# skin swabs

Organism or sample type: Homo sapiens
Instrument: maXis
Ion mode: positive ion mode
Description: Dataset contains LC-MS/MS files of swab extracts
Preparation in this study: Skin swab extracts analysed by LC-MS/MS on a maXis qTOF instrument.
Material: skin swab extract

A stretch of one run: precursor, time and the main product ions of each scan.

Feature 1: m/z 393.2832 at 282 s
[375.275, 999]
[243.199, 344]
[287.223, 188]
[133.093, 183]
[391.199, 181]
[175.092, 168]
[231.134, 161]
[376.288, 160]
[125.986, 148]
[138.069, 145]
[391.261, 118]
[195.125, 114]
[305.239, 100]
[103.073, 98]
[339.161, 89]
[226.178, 88]
[331.225, 81]
[335.228, 78]

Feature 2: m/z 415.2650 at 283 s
[415.267, 999]
[333.143, 509]
[315.128, 468]
[351.152, 354]
[374.186, 186]
[369.159, 169]
[334.160, 109]
[375.208, 101]
[405.243, 98]
[406.271, 98]
[316.132, 97]
[268.224, 95]
[119.082, 92]
[392.182, 90]
[177.125, 86]
[356.144, 84]
[137.128, 79]
[245.073, 79]

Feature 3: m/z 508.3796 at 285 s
[508.383, 999]
[506.342, 192]
[124.082, 173]
[505.319, 170]
[270.242, 164]
[433.206, 127]
[255.207, 126]
[221.147, 122]
[254.211, 115]
[281.105, 108]
[147.113, 106]
[177.107, 104]
[323.198, 104]
[363.200, 99]
[385.097, 98]
[212.069, 97]
[242.243, 95]
[299.154, 95]

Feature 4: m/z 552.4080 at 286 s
[552.414, 999]
[228.121, 736]
[206.057, 121]
[254.150, 120]
[133.085, 111]
[175.039, 102]
[359.224, 95]
[523.800, 87]
[175.104, 80]
[243.124, 75]
[236.158, 72]
[301.134, 70]
[334.139, 70]
[290.158, 70]
[449.758, 69]
[469.331, 69]
[533.315, 67]
[325.143, 66]

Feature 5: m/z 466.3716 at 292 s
[466.375, 999]
[286.270, 166]
[464.394, 136]
[464.329, 82]
[99.041, 50]
[217.154, 49]
[450.315, 43]
[337.188, 42]
[101.063, 39]
[151.076, 37]
[287.273, 36]
[190.051, 35]
[374.328, 34]
[263.077, 33]
[451.380, 32]
[175.132, 30]
[210.131, 30]
[301.298, 30]

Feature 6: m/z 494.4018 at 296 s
[413.164, 999]
[479.261, 884]
[89.057, 750]
[257.269, 675]
[371.120, 648]
[473.204, 621]
[388.341, 614]
[250.126, 608]
[317.178, 574]
[147.100, 567]
[289.176, 533]
[157.122, 527]
[357.167, 527]
[393.090, 520]
[191.148, 506]
[333.135, 500]
[173.134, 472]
[300.296, 472]

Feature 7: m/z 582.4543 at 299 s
[582.457, 999]
[432.368, 140]
[388.341, 130]
[133.085, 81]
[375.219, 44]
[389.345, 39]
[89.062, 37]
[528.562, 31]
[227.183, 28]
[184.044, 26]
[278.198, 26]
[281.103, 26]
[220.154, 24]
[173.020, 24]
[391.230, 24]
[101.058, 23]
[256.263, 23]
[474.144, 23]

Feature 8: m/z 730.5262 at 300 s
[730.529, 999]
[506.405, 59]
[374.335, 44]
[376.332, 33]
[89.061, 33]
[227.254, 31]
[237.077, 28]
[462.385, 27]
[133.089, 26]
[177.116, 23]
[638.485, 21]
[690.362, 20]
[220.162, 19]
[226.252, 19]
[343.186, 18]
[380.306, 18]
[309.202, 18]
[404.338, 17]

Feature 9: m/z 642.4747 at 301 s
[642.474, 999]
[640.466, 295]
[103.076, 246]
[175.088, 211]
[264.176, 205]
[177.113, 172]
[450.087, 167]
[87.044, 163]
[457.716, 163]
[314.204, 161]
[497.239, 153]
[581.395, 147]
[339.182, 139]
[639.487, 139]
[89.064, 137]
[147.113, 137]
[357.210, 131]
[375.218, 129]

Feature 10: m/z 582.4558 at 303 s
[582.455, 999]
[230.246, 213]
[375.211, 176]
[282.259, 148]
[563.278, 140]
[99.046, 139]
[287.170, 134]
[389.090, 127]
[101.098, 126]
[580.310, 125]
[210.112, 123]
[578.428, 123]
[339.281, 121]
[373.261, 119]
[567.370, 118]
[215.000, 111]
[357.082, 111]
[175.144, 105]

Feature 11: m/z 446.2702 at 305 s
[429.118, 999]
[385.090, 350]
[430.116, 267]
[237.085, 142]
[386.090, 117]
[234.906, 102]
[287.200, 101]
[308.292, 101]
[413.247, 100]
[342.089, 98]
[160.125, 95]
[254.262, 95]
[340.321, 92]
[101.061, 85]
[249.145, 81]
[398.286, 80]
[381.187, 76]
[430.294, 76]

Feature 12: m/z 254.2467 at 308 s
[254.249, 999]
[151.114, 115]
[136.904, 95]
[210.142, 82]
[220.144, 26]
